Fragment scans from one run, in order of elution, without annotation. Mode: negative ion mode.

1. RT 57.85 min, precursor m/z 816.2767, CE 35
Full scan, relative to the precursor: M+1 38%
377.2163 / 4%, 426.4272 / 5%, 452.3239 / 4%, 470.2620 / 4%, 488.3138 / 19%, 506.3755 / 44%, 507.2697 / 4%, 540.2318 / 6%, 542.1467 / 9%, 754.5728 / 5%, 762.0380 / 3%, 780.2406 / 9%, 797.5355 / 18%, 798.4365 / 100%

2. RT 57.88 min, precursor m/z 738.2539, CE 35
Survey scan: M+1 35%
272.2588 / 5%, 275.1307 / 6%, 306.2230 / 10%, 351.2157 / 6%, 431.1765 / 6%, 433.3898 / 6%, 465.4131 / 12%, 518.3047 / 9%, 525.4878 / 4%, 550.2775 / 6%, 562.2296 / 100%, 564.4186 / 5%, 576.4344 / 4%, 594.4717 / 9%, 652.5705 / 9%, 658.3211 / 4%, 676.4050 / 6%, 678.3832 / 6%, 694.2610 / 34%, 702.3251 / 15%, 705.8174 / 4%, 707.6542 / 8%, 720.3144 / 68%

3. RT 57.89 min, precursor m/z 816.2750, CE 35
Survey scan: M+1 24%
253.9940 / 3%, 323.0809 / 4%, 419.1281 / 5%, 426.4854 / 3%, 444.1694 / 3%, 469.9880 / 7%, 487.7819 / 4%, 488.3926 / 16%, 504.1434 / 4%, 506.2477 / 43%, 540.0366 / 7%, 542.1920 / 12%, 564.4769 / 3%, 762.2264 / 6%, 780.2632 / 9%, 797.2629 / 7%, 798.3754 / 100%

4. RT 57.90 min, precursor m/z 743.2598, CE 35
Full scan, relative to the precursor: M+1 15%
232.9681 / 8%, 240.1987 / 9%, 254.2190 / 4%, 274.2368 / 5%, 293.2305 / 12%, 302.0494 / 4%, 307.2289 / 4%, 308.1877 / 7%, 320.0383 / 12%, 325.0684 / 6%, 351.2804 / 13%, 361.2440 / 7%, 369.2412 / 17%, 387.1157 / 7%, 405.2250 / 42%, 413.1366 / 8%, 431.2805 / 16%, 449.2276 / 100%, 467.1449 / 19%, 485.1725 / 37%, 491.3995 / 5%, 545.1937 / 8%, 565.2197 / 5%, 566.5620 / 9%, 567.2299 / 5%, 570.5578 / 6%, 615.3123 / 5%, 642.1137 / 4%, 655.1617 / 4%, 680.2561 / 9%, 681.4244 / 13%, 698.6381 / 37%, 699.4626 / 47%, 707.1144 / 40%, 711.3019 / 5%, 725.2061 / 81%

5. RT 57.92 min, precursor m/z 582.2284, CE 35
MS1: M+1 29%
179.0595 / 7%, 210.0579 / 7%, 254.1482 / 29%, 272.2306 / 58%, 286.2106 / 5%, 287.9507 / 4%, 289.1172 / 4%, 290.0870 / 14%, 306.1424 / 6%, 308.1371 / 100%, 309.1832 / 32%, 367.9138 / 5%, 376.3195 / 3%, 430.1735 / 70%, 435.3016 / 5%, 438.3572 / 6%, 440.1979 / 6%, 452.4904 / 6%, 470.0239 / 5%, 484.4507 / 10%, 494.6760 / 7%, 495.3784 / 4%, 496.3315 / 3%, 501.4267 / 4%, 502.4254 / 6%, 506.1959 / 18%, 510.2346 / 3%, 520.2574 / 7%, 538.2623 / 22%, 546.2717 / 17%, 550.1650 / 5%, 552.2890 / 5%, 564.1783 / 33%

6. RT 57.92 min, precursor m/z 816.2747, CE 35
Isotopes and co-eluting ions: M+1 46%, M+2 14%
341.2732 / 3%, 377.2385 / 6%, 378.1325 / 4%, 383.0430 / 5%, 419.3591 / 8%, 426.3257 / 4%, 431.1377 / 3%, 434.2849 / 3%, 444.2961 / 5%, 452.2454 / 6%, 462.1932 / 6%, 470.4512 / 4%, 488.2379 / 37%, 489.3240 / 9%, 506.1634 / 68%, 507.1956 / 8%, 508.0912 / 4%, 524.3092 / 3%, 540.3428 / 14%, 542.1758 / 16%, 543.2478 / 4%, 564.3002 / 4%, 651.5872 / 4%, 670.2320 / 3%, 731.5114 / 3%, 736.0797 / 3%, 752.2863 / 4%, 762.3164 / 8%, 763.4678 / 4%, 771.5110 / 4%, 773.2423 / 8%, 780.2710 / 13%, 788.1839 / 3%, 798.2911 / 100%, 799.3328 / 45%

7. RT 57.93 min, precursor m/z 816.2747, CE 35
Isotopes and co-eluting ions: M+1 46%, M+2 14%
419.1927 / 5%, 470.3025 / 4%, 488.2885 / 22%, 506.1310 / 44%, 507.2029 / 5%, 540.2102 / 7%, 542.2409 / 11%, 669.2238 / 6%, 687.4138 / 3%, 762.4489 / 7%, 772.2788 / 4%, 780.2821 / 9%, 798.2769 / 100%

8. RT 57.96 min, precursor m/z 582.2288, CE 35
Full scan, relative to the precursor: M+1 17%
179.0044 / 7%, 253.1772 / 4%, 254.1187 / 39%, 272.1675 / 54%, 285.3293 / 4%, 286.2644 / 21%, 306.0236 / 17%, 308.1409 / 100%, 309.2758 / 51%, 338.2031 / 5%, 343.0127 / 4%, 363.1181 / 4%, 368.2018 / 10%, 376.3099 / 3%, 389.3987 / 3%, 404.2045 / 4%, 412.0955 / 6%, 428.5251 / 4%, 430.2120 / 79%, 436.1968 / 3%, 438.2573 / 7%, 440.3381 / 3%, 442.3981 / 8%, 473.1219 / 8%, 486.0792 / 4%, 502.4285 / 5%, 506.3755 / 7%, 517.3864 / 8%, 520.2656 / 10%, 528.2897 / 5%, 535.5947 / 6%, 537.3487 / 4%, 538.2825 / 28%, 539.4638 / 4%, 563.6548 / 7%, 564.3858 / 60%

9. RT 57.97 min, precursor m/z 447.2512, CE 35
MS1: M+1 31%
279.3332 / 100%

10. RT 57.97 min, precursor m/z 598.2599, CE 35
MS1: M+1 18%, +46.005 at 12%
179.0292 / 9%, 254.2003 / 32%, 272.2112 / 56%, 277.0753 / 3%, 306.1495 / 27%, 308.1853 / 20%, 310.2961 / 4%, 325.2917 / 14%, 343.2570 / 4%, 355.3362 / 3%, 376.3993 / 3%, 378.4202 / 5%, 468.4630 / 4%, 535.4524 / 5%, 536.1506 / 5%, 551.5065 / 8%, 554.3146 / 10%, 562.4120 / 4%, 566.3885 / 5%, 575.8404 / 4%, 579.2433 / 66%, 580.3735 / 100%

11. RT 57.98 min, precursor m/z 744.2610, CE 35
233.0062 / 12%, 284.9138 / 11%, 293.3066 / 25%, 294.1534 / 18%, 307.2196 / 11%, 318.2690 / 12%, 320.0886 / 16%, 325.2861 / 18%, 326.2766 / 12%, 351.2363 / 14%, 361.2975 / 11%, 369.1245 / 45%, 370.3567 / 23%, 387.0850 / 26%, 405.0773 / 59%, 406.2514 / 30%, 414.2846 / 12%, 431.1937 / 28%, 432.3056 / 31%, 449.2999 / 100%, 450.2543 / 56%, 485.1680 / 31%, 486.2061 / 34%, 614.4224 / 20%, 620.3953 / 12%, 654.0569 / 13%, 664.3834 / 23%, 681.4290 / 21%, 682.3845 / 20%, 690.2772 / 17%, 699.5319 / 85%, 700.5263 / 53%, 707.4971 / 28%, 708.3729 / 71%, 725.3776 / 83%, 726.3246 / 93%

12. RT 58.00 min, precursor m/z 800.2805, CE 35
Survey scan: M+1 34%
254.1145 / 8%, 293.2574 / 3%, 323.1104 / 5%, 341.2514 / 4%, 377.2086 / 7%, 380.1245 / 4%, 383.2588 / 5%, 390.2987 / 3%, 419.2465 / 11%, 426.2592 / 6%, 444.2946 / 11%, 452.2141 / 8%, 462.2565 / 5%, 470.2748 / 12%, 471.2900 / 4%, 488.1707 / 49%, 489.1993 / 8%, 506.1880 / 100%, 507.2986 / 18%, 524.1948 / 5%, 541.5094 / 4%, 542.2643 / 18%, 543.3683 / 3%, 635.3132 / 4%, 671.2482 / 6%, 746.2648 / 5%, 756.4304 / 4%, 764.3501 / 15%, 765.2332 / 5%, 782.2610 / 41%, 783.3704 / 19%

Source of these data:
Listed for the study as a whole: Petroselinum crispum, blank sample
MS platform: LTQ-FT (Thermo Fisher Scientific)
Sample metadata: organism: Petroselinum crispum; tissue: root; cultivar: Paramount; treatment: cultivation shelf grown, 34S labeled
Dataset: LC-MS analysis of parsley
